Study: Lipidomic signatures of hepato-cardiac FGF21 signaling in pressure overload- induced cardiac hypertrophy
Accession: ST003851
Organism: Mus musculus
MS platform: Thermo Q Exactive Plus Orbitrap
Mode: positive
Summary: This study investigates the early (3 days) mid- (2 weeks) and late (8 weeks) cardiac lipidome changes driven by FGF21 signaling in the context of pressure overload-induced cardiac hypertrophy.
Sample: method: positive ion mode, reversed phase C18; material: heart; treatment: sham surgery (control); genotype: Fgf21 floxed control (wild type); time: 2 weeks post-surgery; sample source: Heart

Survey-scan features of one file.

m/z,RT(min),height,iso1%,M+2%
594.3754,1.29,3.0e5,-,-
512.4148,1.29,2.9e5,-,-
442.3153,1.29,2.5e5,-,-
658.5092,1.29,2.2e5,-,-
544.3835,1.29,2.0e5,-,-
598.2645,1.29,1.1e5,-,-
428.3361,1.29,1.1e5,-,-
472.3629,1.29,9.0e4,-,-
580.4074,1.29,7.7e4,-,-
652.4180,1.32,5.3e5,38,-
616.0492,1.32,3.1e5,-,-
923.5698,1.32,2.0e5,101,-
620.3915,1.32,1.8e5,-,-
560.3103,1.32,1.1e5,-,-
632.3911,1.32,9.9e4,-,-
444.3677,1.34,3.0e6,27,-
544.3367,1.34,8.0e5,25,-
372.3465,1.34,5.8e5,-,-
472.3263,1.34,3.9e5,-,-
468.3888,1.34,3.4e5,-,-
614.4832,1.34,2.2e5,41,-
398.2899,1.34,2.1e5,-,-
500.3570,1.34,1.6e5,-,-
575.3701,1.34,1.5e5,89,-
622.3709,1.34,1.4e5,-,-
766.8242,1.34,1.3e5,116,-
446.3833,1.34,9.4e4,-,-
705.7696,1.34,8.7e4,142,-
240.1803,1.34,8.1e4,-,-
342.3360,1.35,1.7e6,22,-
273.2280,1.35,2.7e5,-,-
575.6206,1.35,1.6e5,-,-
540.3658,1.38,8.4e5,23,-
608.3923,1.38,8.2e5,33,26
424.3632,1.38,3.8e5,-,-
270.3150,1.38,3.6e5,17,-
570.4574,1.38,2.7e5,30,-
336.3253,1.38,2.1e5,-,-
538.3502,1.38,1.9e5,-,-
403.2836,1.38,1.4e5,-,-
425.2663,1.38,1.4e5,-,-
399.3943,1.38,1.1e5,-,-
480.3084,1.39,2.4e6,26,3
470.3838,1.39,4.0e5,28,-
502.2902,1.39,1.4e5,-,-
646.4076,1.39,1.3e5,-,-
273.2209,1.39,1.2e5,-,-
420.3107,1.39,1.0e5,-,-
363.3098,1.39,8.7e4,-,-
256.2994,1.39,8.5e4,-,-
352.3206,1.40,4.4e5,23,-
324.2892,1.40,3.4e5,-,-
526.4311,1.40,2.7e5,27,-
439.4253,1.40,2.3e5,26,-
380.3365,1.40,2.0e5,-,-
398.3627,1.40,1.3e5,-,-
410.3737,1.40,1.1e5,-,-
622.4076,1.40,8.8e4,-,-
453.4408,1.40,8.1e4,-,-
368.3513,1.43,2.2e6,24,-
480.3443,1.43,1.5e6,25,-
564.3661,1.43,7.1e5,31,31
681.3428,1.43,6.8e5,-,-
710.3941,1.43,5.1e5,35,-
548.3708,1.43,4.2e5,-,-
452.3730,1.45,2.7e6,30,4
738.4257,1.45,2.6e6,44,10
696.3786,1.45,2.4e6,37,7
695.3581,1.45,5.8e5,33,-
300.2892,1.45,4.4e5,-,-
482.4047,1.45,2.6e5,23,-
752.4047,1.45,2.0e5,-,-
659.2870,1.45,1.9e5,-,-
496.3318,1.45,1.9e5,-,-
668.3472,1.45,1.8e5,-,-
195.1227,1.45,1.8e5,-,-
336.3101,1.45,1.2e5,-,-
666.4336,1.45,1.1e5,-,-
364.3408,1.45,9.0e4,-,-
790.5308,1.45,7.8e4,-,-
206.1022,1.45,7.7e4,-,-
401.2661,1.46,9.8e4,-,-
520.3400,1.48,7.0e5,26,27
428.3731,1.48,4.2e5,24,-
379.2837,1.48,1.3e5,-,-
328.3208,1.48,1.1e5,-,-
482.3606,1.49,1.4e6,26,-
412.3785,1.49,8.8e5,26,-
746.5051,1.49,1.2e5,40,-
532.3380,1.49,1.1e5,-,-
506.3608,1.49,8.3e4,-,-
414.3577,1.51,6.4e5,27,-
486.3943,1.51,1.7e5,25,-
323.2402,1.51,1.2e5,-,-
420.3319,1.51,1.1e5,-,-
280.2632,1.51,9.1e4,-,-
460.2798,1.52,1.8e5,-,-
326.3053,1.53,3.3e5,20,-
356.3522,1.53,2.8e5,23,-
286.3101,1.53,2.2e5,19,-
708.9541,1.54,4.1e5,80,-
702.4797,1.54,1.7e5,43,-
439.2370,1.54,1.4e5,-,-
476.3143,1.56,3.5e5,26,33
508.3768,1.56,3.0e5,24,-
394.3526,1.56,1.3e5,-,-
536.3716,1.56,8.1e4,-,-
468.3090,1.58,1.5e5,-,-
440.3138,1.58,9.6e4,-,-
464.3139,1.59,1.1e6,25,-
412.4259,1.59,1.2e5,-,-
440.3731,1.59,1.2e5,24,-
658.4532,1.61,2.0e5,35,-
354.3365,1.61,1.0e5,-,-
650.4399,1.62,2.7e5,32,-
664.4192,1.64,1.0e5,40,-
710.4431,1.65,2.1e5,128,-
432.2875,1.65,1.6e5,25,30
533.0836,1.65,9.0e4,89,-
533.3344,1.66,1.3e5,-,-
355.2882,1.66,9.9e4,-,-
716.5522,1.67,7.7e4,-,-
614.4268,1.68,1.8e5,37,-
195.1228,1.68,1.5e5,-,-
300.2894,1.71,6.0e5,20,-
672.5257,1.71,1.0e5,-,-
624.3871,1.71,9.3e4,32,-
358.3675,1.72,1.6e5,-,-
382.3676,1.72,1.3e5,-,-
312.3617,1.74,2.6e5,-,-
628.4988,1.75,1.3e5,-,-
696.4439,1.75,1.2e5,-,-
676.4539,1.75,7.7e4,-,-
608.3911,1.76,8.0e5,32,-
570.3993,1.76,1.8e5,-,-
592.3438,1.76,1.6e5,51,-
614.3395,1.76,1.5e5,-,-
808.0335,1.76,1.4e5,56,-
582.4229,1.79,2.1e6,28,6
1069.7151,1.79,1.5e6,60,18
388.3927,1.79,1.2e6,26,-
562.3256,1.79,9.8e5,26,15
1058.7178,1.79,5.8e5,94,-
627.4692,1.79,5.4e5,36,-
608.3222,1.79,4.4e5,27,-
543.3430,1.79,4.2e5,83,-
506.3601,1.79,3.8e5,38,-
184.0730,1.79,3.7e5,-,-
552.8291,1.79,3.4e5,48,-
627.2925,1.79,3.4e5,23,-
814.5108,1.79,3.1e5,88,-
805.0249,1.79,2.7e5,65,-
535.3535,1.79,1.9e5,62,-
657.4799,1.79,1.9e5,-,-
568.4077,1.79,1.8e5,-,-
626.2944,1.79,1.8e5,-,-
584.4711,1.79,1.8e5,-,-
1140.6279,1.79,1.7e5,-,-
843.4910,1.79,1.3e5,53,-
506.3495,1.79,1.3e5,-,-
554.3329,1.79,1.3e5,-,-
552.3297,1.79,1.3e5,-,-
634.4062,1.79,9.2e4,-,-
326.3045,1.81,4.4e5,-,-
287.2361,1.81,3.8e5,20,-
622.4069,1.81,3.0e5,34,-
623.2862,1.81,1.3e5,-,-
637.3392,1.81,1.3e5,-,-
617.2639,1.81,1.2e5,-,-
649.2745,1.81,1.2e5,-,-
452.3128,1.81,1.0e5,-,-
369.3830,1.83,2.3e5,-,-
195.1226,1.83,2.1e5,-,-
354.3358,1.83,1.9e5,-,-
261.2281,1.83,1.8e5,-,-
362.2680,1.83,1.3e5,-,-
550.3855,1.85,7.7e5,25,-
767.5561,1.85,3.3e5,50,-
540.4452,1.85,1.9e5,32,-
384.2813,1.85,1.7e5,-,-
648.4225,1.85,1.3e5,-,-
269.2257,1.85,1.1e5,-,-
723.5298,1.85,1.1e5,-,-
399.3938,1.85,8.0e4,-,-
430.3880,1.86,1.9e6,27,-
554.1752,1.86,4.4e5,36,25
582.2065,1.86,2.6e5,43,23
371.1006,1.86,2.3e5,-,-
566.3453,1.86,1.3e5,32,-
256.2629,1.86,1.1e5,-,-
454.3886,1.88,2.5e6,29,5
642.5149,1.88,1.2e5,-,-
464.3132,1.88,1.1e5,-,-
539.2407,1.88,8.2e4,-,-
400.3782,1.89,6.8e5,23,-
504.3060,1.89,5.9e5,24,-
440.4095,1.89,5.0e5,28,-
386.1646,1.89,1.9e5,-,-
496.4205,1.89,1.8e5,28,-
472.3995,1.89,1.6e5,28,-
526.2869,1.89,1.4e5,-,-
435.1813,1.89,8.4e4,-,-
585.2708,1.91,1.7e5,33,-
650.4026,1.91,1.0e5,-,-
396.3834,1.92,1.5e5,-,-
370.3676,1.93,5.3e5,26,-
598.4892,1.93,1.2e5,-,-
438.3940,1.93,8.1e4,-,-
452.3945,1.94,1.7e5,24,-
282.2788,1.97,4.6e5,19,-
767.5572,1.97,3.6e5,48,-
298.3465,1.97,1.3e5,-,-
422.3991,1.98,2.2e6,28,4
727.6009,2.00,4.4e5,45,-
353.2661,2.00,3.9e5,-,-
745.5143,2.00,2.8e5,-,-
399.2590,2.00,2.7e5,-,-
713.5851,2.00,2.7e5,-,-
425.2222,2.00,1.6e5,-,-
483.2244,2.00,1.3e5,-,-
408.3683,2.00,1.3e5,-,-
554.4630,2.00,1.1e5,-,-
674.4393,2.00,1.1e5,40,-
740.5522,2.00,8.0e4,-,-
415.2367,2.02,6.9e5,21,-
691.5297,2.02,5.2e5,-,-
313.2734,2.02,2.4e5,-,-
331.2843,2.02,2.3e5,-,-
480.4049,2.02,2.0e5,31,-
437.1934,2.02,8.1e4,-,-
508.3765,2.04,1.6e5,25,-
696.5262,2.05,1.1e5,-,-
362.1647,2.06,2.2e5,-,-
361.1668,2.06,1.7e5,-,-
418.2164,2.06,1.2e5,-,-
510.4368,2.06,1.1e5,-,-
431.3844,2.07,1.1e5,-,-
328.3209,2.07,1.0e5,-,-
584.3950,2.08,2.7e5,32,-
652.4997,2.08,1.2e5,-,-
546.3710,2.10,3.4e5,33,-
560.3866,2.10,2.5e5,33,-
459.2654,2.10,1.5e5,-,-
488.4097,2.10,1.0e5,34,-
850.5423,2.12,9.4e4,106,-
510.3914,2.14,4.6e5,26,-
195.1228,2.14,1.8e5,-,-
670.3085,2.14,1.5e5,43,-
712.3551,2.14,1.3e5,35,-
653.2817,2.14,1.2e5,-,-
608.4725,2.14,1.1e5,-,-
466.4091,2.14,1.1e5,-,-
538.3862,2.16,1.3e6,27,5
698.3396,2.16,2.5e5,37,-
740.3865,2.16,2.4e5,44,-
754.4023,2.16,1.7e5,46,-
466.3285,2.19,2.3e6,26,3
488.3105,2.19,2.0e5,28,-
384.3831,2.21,1.7e5,-,-
337.1665,2.21,1.6e5,-,-
442.3879,2.21,1.6e5,26,-
338.1645,2.21,8.6e4,-,-
394.2163,2.22,2.4e5,-,-
431.3850,2.25,1.9e5,22,-
445.3997,2.25,7.8e4,-,-
244.1905,2.25,7.8e4,-,-
432.2779,2.27,1.4e6,-,-
417.2536,2.27,3.5e5,27,-
468.3450,2.28,1.4e5,31,-
515.2231,2.28,8.3e4,27,61
430.3893,2.31,1.8e5,26,-
678.4700,2.33,9.6e4,37,-
623.5726,2.34,1.7e5,38,-
484.4362,2.38,1.5e5,26,-
695.5573,2.39,1.1e5,42,-
447.3008,2.42,9.5e4,28,-
452.3864,2.43,8.2e4,-,-
503.8584,2.47,9.4e4,55,-
885.3684,2.48,1.3e5,59,-
930.4271,2.48,1.2e5,75,-
902.3953,2.48,1.2e5,55,-
972.4737,2.48,8.4e4,66,-
328.3210,2.49,8.0e5,21,-
525.8718,2.49,1.8e5,70,-
544.3923,2.49,1.5e5,32,-
558.4079,2.49,9.5e4,-,-
321.1475,2.49,8.5e4,-,-
340.3935,2.54,2.1e5,24,-
695.5574,2.56,7.9e4,46,-
211.1935,2.58,1.7e5,-,-
450.3790,2.58,1.3e5,26,-
455.3344,2.59,3.1e5,22,-
478.4104,2.59,2.9e5,25,-
415.3419,2.59,1.9e5,22,-
492.4260,2.59,1.3e5,-,-
310.3102,2.59,8.2e4,-,-
552.4029,2.60,8.8e5,30,6
284.2945,2.60,2.8e5,20,-
512.3952,2.61,9.2e4,-,-
454.4256,2.63,1.7e5,25,-
466.3681,2.64,7.8e5,32,-
456.4048,2.64,5.6e5,28,-
525.8718,2.64,8.7e4,74,-
578.4183,2.65,1.0e5,-,-
239.2247,2.67,9.7e4,-,-
482.4203,2.69,1.6e5,29,-
628.1955,2.71,5.0e5,52,32
458.4721,2.71,3.7e5,31,-
225.2090,2.71,2.1e5,-,-
656.2265,2.71,1.6e5,46,32
598.4106,2.74,2.2e5,41,-
468.4413,2.76,2.2e5,27,-
602.4340,2.77,1.9e5,34,-
616.4496,2.78,9.7e4,38,-
637.4691,2.86,8.2e4,63,-
458.4205,2.89,1.4e5,28,-
450.4307,2.90,9.2e5,32,-
615.4558,2.90,7.8e4,69,-
468.4413,2.91,1.5e5,-,-
453.2536,2.93,2.2e5,22,-
838.5600,2.93,2.2e5,51,-
229.2273,2.93,1.5e5,-,-
269.2261,2.93,8.0e4,-,-
359.3154,2.95,8.7e5,21,-
443.2681,2.95,8.5e5,23,-
557.4438,2.95,7.9e5,-,-
801.5768,2.95,7.2e5,43,9
746.5959,2.95,7.1e5,-,-
341.3047,2.95,6.7e5,21,-
769.6480,2.95,6.4e5,43,10
770.5359,2.95,4.7e5,46,-
185.9835,2.95,4.2e5,-,-
376.3420,2.95,3.4e5,22,-
742.6369,2.95,3.4e5,43,-
175.9545,2.95,3.3e5,-,-
437.1935,2.95,2.5e5,25,-
818.5669,2.95,2.4e5,-,-
763.5661,2.95,2.4e5,44,-
427.2906,2.95,2.3e5,26,-
174.9567,2.95,2.1e5,-,-
184.9856,2.95,1.9e5,-,-
365.3234,2.95,1.8e5,-,-
460.2582,2.95,1.4e5,-,-
768.6513,2.95,1.4e5,-,-
791.5476,2.95,1.3e5,-,-
202.9735,2.95,1.2e5,-,-
201.9757,2.95,1.0e5,-,-
290.1595,2.95,9.8e4,-,-
741.5827,2.95,9.5e4,-,-
186.9809,2.95,9.3e4,-,-
785.5995,2.95,9.0e4,71,-
463.3374,2.95,8.7e4,-,-
382.3312,2.95,8.3e4,-,-
783.6636,2.97,6.1e5,44,-
782.6672,2.97,1.3e5,-,-
230.2476,2.97,1.1e5,-,-
511.2560,2.99,1.2e5,-,-
306.1907,2.99,8.5e4,-,-
571.4297,3.00,1.0e5,60,-
436.3422,3.05,1.7e6,28,4
478.3892,3.05,1.5e6,34,5
450.3578,3.05,1.2e6,30,4
492.4048,3.05,1.2e6,30,-
413.2662,3.05,6.0e5,31,-
464.3736,3.05,3.0e5,31,-
549.4166,3.05,9.7e4,71,-
167.0340,3.05,8.0e4,-,-
435.3219,3.05,7.9e4,-,-
195.1228,3.07,1.5e5,-,-
539.4425,3.08,1.1e5,-,-
527.4037,3.08,1.1e5,-,-
394.3679,3.10,3.3e5,28,-
371.3153,3.12,4.7e5,24,-
416.3732,3.12,2.6e5,23,-
538.4232,3.12,1.9e5,29,-
430.3890,3.12,1.7e5,28,-
505.3897,3.12,8.6e4,-,-
195.1225,3.14,1.5e5,-,-
470.4193,3.14,9.0e4,34,-
494.3599,3.16,4.3e5,25,-
489.8703,3.16,9.7e4,68,-
483.4148,3.16,7.8e4,-,-
486.3553,3.17,1.4e5,-,-
667.4599,3.19,1.3e5,83,-
239.2246,3.19,1.2e5,-,-
679.3639,3.22,1.9e6,31,9
665.3484,3.22,1.1e6,-,-
694.3996,3.22,1.1e6,40,-
643.2922,3.22,5.6e5,38,-
736.4098,3.22,4.0e5,-,-
736.4457,3.22,3.2e5,43,-
652.3525,3.22,2.5e5,-,-
479.3725,3.22,1.9e5,-,-
354.3362,3.24,9.6e4,-,-
858.5276,3.24,8.9e4,-,-
693.5779,3.26,1.3e5,-,-
496.3762,3.26,1.1e5,-,-
822.5651,3.27,1.7e5,50,-
486.5034,3.28,4.4e5,38,-
820.5492,3.28,1.1e5,53,-
